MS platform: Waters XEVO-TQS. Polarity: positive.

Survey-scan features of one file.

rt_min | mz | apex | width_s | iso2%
6.98 | 498.926 | 9.0e7 | 8 | -
6.98 | 500.014 | 9.0e7 | 8 | -
6.98 | 543.999 | 8.9e7 | 8 | -
6.98 | 565.447 | 8.9e7 | 8 | -
6.98 | 521.014 | 8.8e7 | 8 | -
6.98 | 520.950 | 8.8e7 | 8 | -
6.98 | 522.103 | 8.7e7 | 8 | -
6.98 | 543.231 | 8.6e7 | 10 | -
6.98 | 565.575 | 8.4e7 | 10 | -
6.98 | 565.767 | 8.4e7 | 10 | -
6.98 | 543.039 | 8.4e7 | 12 | -
6.98 | 498.990 | 8.3e7 | 8 | -
6.98 | 477.477 | 8.1e7 | 8 | -
6.98 | 565.639 | 8.0e7 | 12 | -
6.98 | 543.167 | 7.9e7 | 8 | -
6.98 | 543.103 | 7.9e7 | 8 | -
6.98 | 565.383 | 7.8e7 | 8 | -
6.98 | 500.078 | 7.8e7 | 8 | -
6.98 | 565.703 | 7.8e7 | 12 | -
6.98 | 542.975 | 7.6e7 | 10 | -
6.98 | 477.413 | 7.5e7 | 8 | -
6.98 | 565.255 | 7.5e7 | 10 | -
6.98 | 477.349 | 7.5e7 | 8 | -
6.98 | 565.895 | 7.5e7 | 12 | -
6.98 | 565.319 | 7.2e7 | 8 | -
6.98 | 565.831 | 7.2e7 | 10 | -
6.98 | 477.541 | 6.9e7 | 8 | -
6.98 | 522.167 | 6.8e7 | 12 | -
6.98 | 542.911 | 6.8e7 | 10 | -
6.98 | 477.605 | 6.7e7 | 8 | -
6.98 | 544.063 | 6.7e7 | 10 | -
6.98 | 477.221 | 6.6e7 | 8 | -
6.98 | 565.959 | 6.6e7 | 12 | -
6.98 | 477.669 | 6.4e7 | 8 | -
6.98 | 477.733 | 6.1e7 | 8 | -
6.98 | 565.191 | 6.0e7 | 10 | -
6.98 | 477.285 | 5.8e7 | 8 | -
6.98 | 565.127 | 5.7e7 | 14 | -
6.98 | 542.847 | 5.3e7 | 12 | -
6.98 | 477.797 | 5.1e7 | 12 | -
6.98 | 477.029 | 5.0e7 | 10 | -
7.02 | 806.040 | 9.6e7 | 6 | -
7.02 | 850.278 | 9.5e7 | 6 | -
7.02 | 806.232 | 9.4e7 | 6 | -
7.02 | 850.022 | 9.2e7 | 6 | -
7.02 | 673.709 | 9.1e7 | 8 | -
7.02 | 850.214 | 9.1e7 | 6 | -
7.02 | 718.012 | 9.0e7 | 8 | -
7.02 | 717.948 | 8.9e7 | 8 | -
7.02 | 718.076 | 8.8e7 | 6 | -
7.02 | 762.250 | 8.8e7 | 6 | -
7.02 | 762.314 | 8.6e7 | 6 | -
7.02 | 806.360 | 8.3e7 | 6 | -
7.02 | 762.378 | 7.8e7 | 6 | -
7.02 | 847.845 | 7.8e7 | 6 | -
7.02 | 718.140 | 7.7e7 | 8 | -
7.02 | 673.837 | 7.6e7 | 8 | -
7.02 | 715.771 | 7.5e7 | 8 | -
7.02 | 806.424 | 7.5e7 | 6 | -
7.02 | 718.204 | 7.3e7 | 8 | -
7.02 | 762.442 | 7.0e7 | 6 | -
7.02 | 718.268 | 6.3e7 | 10 | -
7.02 | 673.965 | 6.2e7 | 8 | -
7.02 | 673.901 | 6.0e7 | 8 | -
7.02 | 674.029 | 5.4e7 | 8 | -
7.05 | 540.093 | 9.5e7 | 6 | -
7.05 | 584.910 | 9.2e7 | 6 | -
7.05 | 540.478 | 9.2e7 | 6 | -
7.05 | 629.470 | 9.1e7 | 8 | -
7.05 | 540.414 | 8.9e7 | 6 | -
7.05 | 540.030 | 8.7e7 | 6 | -
7.05 | 584.974 | 8.4e7 | 8 | -
7.05 | 629.534 | 8.4e7 | 8 | -
7.05 | 585.038 | 8.0e7 | 6 | -
7.05 | 629.662 | 7.7e7 | 6 | -
7.05 | 540.606 | 7.6e7 | 6 | -
7.05 | 673.773 | 7.4e7 | 8 | -
7.05 | 540.542 | 7.4e7 | 6 | -
7.05 | 539.901 | 7.2e7 | 6 | -
7.05 | 585.230 | 6.6e7 | 6 | -
7.05 | 585.486 | 6.4e7 | 6 | -
7.05 | 629.854 | 5.3e7 | 6 | -
7.22 | 358.257 | 4.6e7 | 10 | -
7.22 | 59.011 | 4.0e7 | 12 | -
7.22 | 59.331 | 3.4e7 | 10 | -
7.22 | 59.267 | 3.0e7 | 12 | -
7.26 | 634.272 | 9.4e7 | 8 | -
7.26 | 546.304 | 9.4e7 | 8 | -
7.26 | 634.080 | 9.2e7 | 8 | -
7.26 | 590.928 | 8.7e7 | 8 | -
7.26 | 634.016 | 8.7e7 | 8 | -
7.26 | 634.912 | 8.6e7 | 8 | -
7.26 | 590.992 | 8.4e7 | 8 | -
7.26 | 635.104 | 8.4e7 | 8 | -
7.26 | 589.968 | 8.4e7 | 8 | -
7.26 | 634.784 | 8.3e7 | 6 | -
7.26 | 546.624 | 8.0e7 | 8 | -
7.26 | 634.848 | 8.0e7 | 6 | -
7.26 | 547.008 | 7.4e7 | 8 | -
7.26 | 678.255 | 7.4e7 | 8 | -
7.26 | 546.688 | 7.4e7 | 8 | -
7.26 | 678.447 | 7.4e7 | 6 | -
7.26 | 678.511 | 7.3e7 | 6 | -
7.26 | 678.383 | 7.2e7 | 8 | -
7.26 | 678.319 | 7.1e7 | 8 | -
7.26 | 678.127 | 6.8e7 | 6 | -
7.26 | 591.120 | 6.8e7 | 8 | -
7.26 | 678.703 | 6.6e7 | 6 | -
7.26 | 678.639 | 6.1e7 | 8 | -
7.26 | 633.952 | 6.0e7 | 8 | -
7.26 | 679.023 | 5.7e7 | 8 | -
7.26 | 722.429 | 5.7e7 | 8 | -
7.26 | 363.508 | 4.8e7 | 39 | -
7.26 | 252.092 | 4.7e7 | 6 | -
7.26 | 363.572 | 3.8e7 | 37 | -
7.26 | 465.056 | 3.8e7 | 10 | -
7.26 | 464.800 | 3.6e7 | 10 | -
7.26 | 464.672 | 3.4e7 | 8 | -
7.26 | 658.152 | 3.2e7 | 22 | -
7.26 | 58.755 | 3.2e7 | 12 | -
7.26 | 465.184 | 3.2e7 | 10 | -
7.26 | 463.007 | 3.1e7 | 10 | -
7.26 | 363.636 | 3.1e7 | 14 | -
7.29 | 546.112 | 9.1e7 | 8 | -
7.29 | 546.048 | 9.0e7 | 8 | -
7.29 | 546.432 | 8.8e7 | 8 | -
7.29 | 546.560 | 8.8e7 | 8 | -
7.29 | 546.880 | 7.3e7 | 8 | -
7.29 | 502.383 | 7.2e7 | 10 | -
7.29 | 502.319 | 7.2e7 | 10 | -
7.29 | 502.255 | 7.2e7 | 8 | -
7.29 | 502.447 | 6.9e7 | 8 | -
7.29 | 502.575 | 6.7e7 | 8 | -
7.29 | 502.511 | 6.6e7 | 8 | -
7.29 | 501.999 | 6.2e7 | 8 | -
7.29 | 502.895 | 5.6e7 | 8 | -
7.29 | 502.767 | 4.8e7 | 10 | -
7.29 | 59.075 | 4.4e7 | 14 | -
7.29 | 58.883 | 4.1e7 | 14 | -
7.29 | 58.947 | 4.0e7 | 12 | -
7.29 | 59.139 | 3.6e7 | 14 | -
7.29 | 58.819 | 3.6e7 | 14 | -
7.29 | 658.088 | 3.6e7 | 24 | -
7.29 | 59.203 | 3.5e7 | 14 | -
7.29 | 570.185 | 3.3e7 | 12 | -
7.29 | 658.344 | 3.2e7 | 22 | -
7.29 | 659.048 | 3.2e7 | 18 | -
7.29 | 58.691 | 3.1e7 | 12 | -
7.29 | 658.984 | 3.0e7 | 29 | -
7.29 | 58.627 | 2.7e7 | 12 | -
7.32 | 145.469 | 4.4e7 | 12 | -
7.32 | 658.728 | 3.9e7 | 24 | -
7.32 | 147.390 | 3.7e7 | 16 | -
7.32 | 144.381 | 3.0e7 | 14 | -
7.32 | 658.920 | 3.0e7 | 24 | -
7.36 | 658.600 | 3.8e7 | 27 | -
7.36 | 658.792 | 3.4e7 | 24 | -
7.36 | 526.456 | 3.4e7 | 8 | -
7.36 | 658.216 | 3.3e7 | 22 | -
7.36 | 526.392 | 3.2e7 | 8 | -
7.36 | 658.408 | 3.2e7 | 22 | -
7.36 | 658.280 | 3.2e7 | 20 | -
7.36 | 526.328 | 3.1e7 | 8 | -
7.36 | 526.264 | 3.1e7 | 8 | -
7.36 | 658.856 | 3.1e7 | 24 | -
7.36 | 526.520 | 2.7e7 | 8 | -
7.36 | 659.112 | 2.7e7 | 22 | -
7.36 | 659.176 | 2.7e7 | 27 | -
7.36 | 659.240 | 2.6e7 | 16 | -
7.36 | 526.712 | 2.6e7 | 8 | -
7.36 | 659.304 | 2.4e7 | 16 | -
7.39 | 658.472 | 3.5e7 | 22 | -
7.39 | 658.024 | 3.4e7 | 24 | -
7.39 | 482.407 | 3.1e7 | 8 | -
7.39 | 761.546 | 3.1e7 | 8 | -
7.43 | 761.482 | 3.4e7 | 12 | -
7.43 | 761.418 | 3.3e7 | 10 | -
7.43 | 671.917 | 3.3e7 | 10 | -
7.43 | 761.610 | 3.0e7 | 10 | -
7.46 | 673.197 | 3.7e7 | 14 | -
7.46 | 715.963 | 3.7e7 | 39 | -
7.46 | 673.261 | 3.1e7 | 8 | -
7.46 | 673.325 | 3.0e7 | 8 | -
7.46 | 673.453 | 2.8e7 | 8 | -
7.49 | 628.382 | 7.1e7 | 16 | -
7.49 | 628.190 | 6.5e7 | 16 | -
7.49 | 628.446 | 6.5e7 | 18 | -
7.49 | 628.318 | 6.4e7 | 16 | -
7.49 | 628.254 | 6.3e7 | 16 | -
7.49 | 628.126 | 6.2e7 | 16 | -
7.49 | 628.510 | 6.0e7 | 16 | -
7.49 | 628.638 | 5.9e7 | 18 | -
7.49 | 628.574 | 5.7e7 | 18 | -
7.49 | 628.062 | 5.4e7 | 20 | -
7.49 | 628.702 | 5.3e7 | 20 | -
7.49 | 628.766 | 5.0e7 | 14 | -
7.49 | 627.997 | 4.6e7 | 14 | -
7.49 | 628.830 | 4.2e7 | 14 | -
7.49 | 628.958 | 4.2e7 | 16 | -
7.49 | 627.933 | 3.9e7 | 12 | -
7.49 | 629.022 | 3.6e7 | 14 | -
7.49 | 629.150 | 3.4e7 | 14 | -
7.49 | 629.214 | 3.4e7 | 12 | -
7.49 | 629.278 | 3.3e7 | 10 | -
7.53 | 731.841 | 9.2e7 | 8 | -
7.53 | 584.270 | 7.0e7 | 16 | -
7.53 | 822.045 | 6.8e7 | 8 | -
7.53 | 584.334 | 6.6e7 | 20 | -
7.53 | 584.526 | 6.3e7 | 18 | -
7.53 | 584.398 | 6.3e7 | 18 | -
7.53 | 584.590 | 6.3e7 | 16 | -
7.53 | 584.462 | 6.2e7 | 18 | -
7.53 | 584.206 | 6.0e7 | 18 | -
7.53 | 584.654 | 5.9e7 | 14 | -
7.53 | 584.142 | 5.8e7 | 18 | -
7.53 | 584.718 | 5.6e7 | 10 | -
7.53 | 584.078 | 5.5e7 | 14 | -
7.53 | 584.014 | 5.3e7 | 16 | -
7.53 | 584.782 | 4.8e7 | 12 | -
7.53 | 584.846 | 4.6e7 | 10 | -
7.53 | 583.950 | 4.5e7 | 14 | -
7.53 | 585.038 | 3.9e7 | 10 | -
7.53 | 628.894 | 3.9e7 | 14 | -
7.53 | 584.910 | 3.7e7 | 10 | -
7.53 | 629.086 | 3.5e7 | 12 | -
7.56 | 540.350 | 6.2e7 | 14 | -
7.56 | 540.414 | 5.9e7 | 16 | -
7.56 | 540.222 | 5.9e7 | 16 | -
7.56 | 540.093 | 5.7e7 | 14 | -
7.56 | 540.478 | 5.5e7 | 18 | -
7.56 | 540.158 | 5.2e7 | 16 | -
7.56 | 540.542 | 5.1e7 | 14 | -
7.56 | 540.606 | 5.0e7 | 12 | -
7.56 | 540.030 | 4.6e7 | 12 | -
7.56 | 540.734 | 4.4e7 | 12 | -
7.56 | 540.798 | 4.2e7 | 10 | -
7.56 | 539.966 | 4.1e7 | 10 | -
7.56 | 584.974 | 3.7e7 | 10 | -
7.56 | 585.166 | 3.5e7 | 8 | -
7.56 | 585.102 | 3.5e7 | 8 | -
7.60 | 540.286 | 5.4e7 | 16 | -
7.60 | 496.365 | 5.2e7 | 10 | -
7.60 | 496.044 | 5.0e7 | 8 | -
7.60 | 496.236 | 4.8e7 | 8 | -
7.60 | 496.301 | 4.7e7 | 10 | -
7.60 | 496.493 | 4.7e7 | 10 | -
7.60 | 496.173 | 4.6e7 | 10 | -
7.60 | 496.108 | 4.6e7 | 8 | -
7.60 | 540.670 | 4.6e7 | 10 | -
7.60 | 496.429 | 4.5e7 | 10 | -
7.60 | 540.926 | 4.4e7 | 8 | -
7.60 | 540.862 | 4.2e7 | 8 | -
7.60 | 496.557 | 4.1e7 | 10 | -
7.60 | 496.621 | 4.0e7 | 8 | -
7.60 | 495.980 | 3.8e7 | 8 | -
7.63 | 686.450 | 4.1e7 | 12 | -
7.63 | 686.642 | 4.0e7 | 8 | -
7.63 | 686.193 | 3.9e7 | 10 | -
7.63 | 686.514 | 3.7e7 | 10 | -
7.63 | 686.385 | 3.6e7 | 10 | -
7.63 | 686.770 | 3.6e7 | 8 | -
7.63 | 686.706 | 3.6e7 | 8 | -
7.66 | 145.469 | 5.8e7 | 10 | -
7.66 | 642.403 | 4.7e7 | 10 | -
7.66 | 686.321 | 4.5e7 | 10 | -
7.66 | 686.258 | 4.4e7 | 10 | -
7.66 | 642.595 | 4.3e7 | 10 | -
7.66 | 686.578 | 4.0e7 | 10 | -
7.66 | 642.979 | 3.7e7 | 8 | -
7.66 | 642.082 | 3.6e7 | 10 | -
7.66 | 358.257 | 3.5e7 | 10 | -
7.70 | 642.659 | 4.9e7 | 10 | -
7.70 | 642.211 | 4.6e7 | 10 | -
7.70 | 642.338 | 4.6e7 | 10 | -
7.70 | 598.227 | 4.4e7 | 10 | -
7.70 | 642.467 | 4.4e7 | 10 | -
7.70 | 642.274 | 4.2e7 | 10 | -
7.70 | 642.531 | 4.2e7 | 10 | -
7.70 | 598.995 | 4.1e7 | 8 | -
7.70 | 642.146 | 4.1e7 | 10 | -
7.70 | 599.059 | 4.0e7 | 8 | -
7.70 | 599.123 | 3.8e7 | 12 | -
7.73 | 598.291 | 4.8e7 | 12 | -
7.73 | 598.099 | 4.4e7 | 8 | -
7.73 | 598.163 | 4.2e7 | 8 | -
7.73 | 598.611 | 3.9e7 | 10 | -
7.73 | 598.739 | 3.9e7 | 8 | -
7.73 | 598.675 | 3.7e7 | 10 | -
7.73 | 598.931 | 3.5e7 | 8 | -
7.73 | 598.803 | 3.5e7 | 8 | -
7.73 | 598.035 | 3.5e7 | 10 | -
7.73 | 598.867 | 3.2e7 | 8 | -
7.77 | 554.371 | 5.1e7 | 10 | -
7.77 | 554.307 | 5.1e7 | 12 | -
7.77 | 554.499 | 5.1e7 | 10 | -
7.77 | 554.435 | 4.9e7 | 10 | -
7.77 | 598.483 | 4.8e7 | 10 | -
7.77 | 554.179 | 4.7e7 | 10 | -
7.77 | 598.547 | 4.6e7 | 10 | -
7.77 | 598.419 | 4.5e7 | 10 | -
7.77 | 554.563 | 4.5e7 | 10 | -
7.77 | 598.355 | 4.5e7 | 10 | -
7.77 | 554.115 | 4.3e7 | 10 | -
7.77 | 554.627 | 4.2e7 | 8 | -
7.77 | 554.691 | 4.0e7 | 8 | -
7.77 | 554.051 | 4.0e7 | 10 | -
7.77 | 554.755 | 3.7e7 | 8 | -
7.77 | 553.987 | 3.6e7 | 8 | -
7.80 | 554.243 | 4.8e7 | 8 | -
7.80 | 700.214 | 4.6e7 | 12 | -
7.80 | 744.325 | 4.5e7 | 10 | -
7.80 | 700.278 | 4.3e7 | 10 | -
7.80 | 744.453 | 4.1e7 | 12 | -
7.80 | 744.581 | 4.1e7 | 10 | -
7.80 | 744.389 | 4.0e7 | 10 | -
7.80 | 744.517 | 3.9e7 | 10 | -
7.80 | 744.197 | 3.8e7 | 10 | -
7.80 | 744.261 | 3.7e7 | 10 | -
7.80 | 744.133 | 3.4e7 | 10 | -
7.80 | 744.069 | 3.1e7 | 8 | -
7.80 | 672.749 | 2.6e7 | 14 | -
7.83 | 700.342 | 4.6e7 | 10 | -
7.83 | 700.534 | 4.6e7 | 8 | -
7.83 | 700.470 | 4.2e7 | 12 | -
7.83 | 700.406 | 4.1e7 | 8 | -
7.83 | 700.150 | 4.0e7 | 10 | -
7.83 | 700.598 | 4.0e7 | 10 | -
7.83 | 700.662 | 3.7e7 | 10 | -
7.83 | 700.726 | 3.5e7 | 8 | -
7.83 | 510.322 | 3.5e7 | 8 | -
7.83 | 510.258 | 3.2e7 | 8 | -
7.83 | 700.790 | 3.0e7 | 8 | -
7.87 | 658.408 | 3.2e7 | 14 | -
7.87 | 658.984 | 3.0e7 | 20 | -
7.87 | 658.728 | 3.0e7 | 22 | -
7.87 | 658.216 | 3.0e7 | 16 | -
7.90 | 612.184 | 3.8e7 | 10 | -
7.90 | 612.504 | 3.5e7 | 10 | -
7.90 | 612.248 | 3.5e7 | 10 | -
7.90 | 612.376 | 3.5e7 | 12 | -
7.90 | 612.312 | 3.4e7 | 12 | -
7.90 | 803.928 | 2.6e7 | 16 | -
7.94 | 612.440 | 3.3e7 | 10 | -
7.94 | 804.824 | 2.9e7 | 20 | -
7.97 | 145.469 | 6.9e7 | 12 | -
7.97 | 147.390 | 4.9e7 | 31 | -
8.00 | 812.250 | 3.4e7 | 10 | -
8.00 | 805.208 | 3.1e7 | 27 | -
8.00 | 658.856 | 3.1e7 | 24 | -
8.00 | 658.280 | 2.8e7 | 20 | -
8.04 | 363.508 | 4.5e7 | 12 | -
8.04 | 802.391 | 2.7e7 | 8 | -
8.07 | 817.244 | 4.4e7 | 14 | -
8.07 | 817.308 | 3.8e7 | 16 | -
8.07 | 817.180 | 3.8e7 | 16 | -
8.11 | 790.099 | 8.6e7 | 71 | -
8.11 | 790.163 | 8.4e7 | 59 | -
8.11 | 790.227 | 8.3e7 | 59 | -
8.11 | 763.147 | 4.5e7 | 12 | -
8.11 | 786.898 | 4.3e7 | 22 | -
8.14 | 813.915 | 9.6e7 | 31 | -
8.14 | 789.971 | 9.3e7 | 67 | -
8.14 | 813.211 | 9.3e7 | 29 | -
8.14 | 813.147 | 8.2e7 | 29 | -
8.14 | 787.026 | 8.1e7 | 27 | -
8.14 | 762.314 | 6.5e7 | 29 | -
8.14 | 762.506 | 6.5e7 | 45 | -
8.14 | 790.483 | 6.4e7 | 55 | -
8.14 | 786.450 | 6.4e7 | 24 | -
8.14 | 786.962 | 6.2e7 | 24 | -
8.14 | 786.514 | 6.2e7 | 31 | -
8.14 | 790.547 | 6.0e7 | 55 | -
8.14 | 786.258 | 6.0e7 | 27 | -
8.14 | 786.386 | 5.9e7 | 29 | -
8.14 | 786.322 | 5.9e7 | 24 | -
8.14 | 786.194 | 5.9e7 | 24 | -
8.14 | 786.578 | 5.8e7 | 27 | -
8.14 | 786.706 | 5.8e7 | 24 | -
8.14 | 786.642 | 5.8e7 | 27 | -
8.14 | 762.058 | 5.7e7 | 24 | -
8.14 | 762.122 | 5.5e7 | 29 | -
8.14 | 786.066 | 5.1e7 | 24 | -
8.14 | 786.130 | 4.8e7 | 27 | -
8.14 | 762.827 | 4.7e7 | 18 | -
8.14 | 786.834 | 4.7e7 | 22 | -
8.14 | 786.770 | 4.5e7 | 24 | -
8.14 | 763.083 | 4.4e7 | 18 | -
8.14 | 796.565 | 4.3e7 | 18 | -
8.14 | 763.019 | 4.3e7 | 16 | -
8.14 | 763.211 | 4.3e7 | 14 | -
8.14 | 801.431 | 4.2e7 | 16 | -
8.14 | 801.623 | 4.1e7 | 16 | -
8.14 | 801.303 | 4.1e7 | 14 | -
8.14 | 762.955 | 4.1e7 | 12 | -
8.14 | 801.239 | 4.0e7 | 14 | -
8.14 | 796.629 | 4.0e7 | 18 | -
8.14 | 801.751 | 3.9e7 | 12 | -
8.14 | 817.052 | 3.9e7 | 18 | -
8.14 | 628.254 | 3.5e7 | 10 | -
8.14 | 763.275 | 3.5e7 | 16 | -
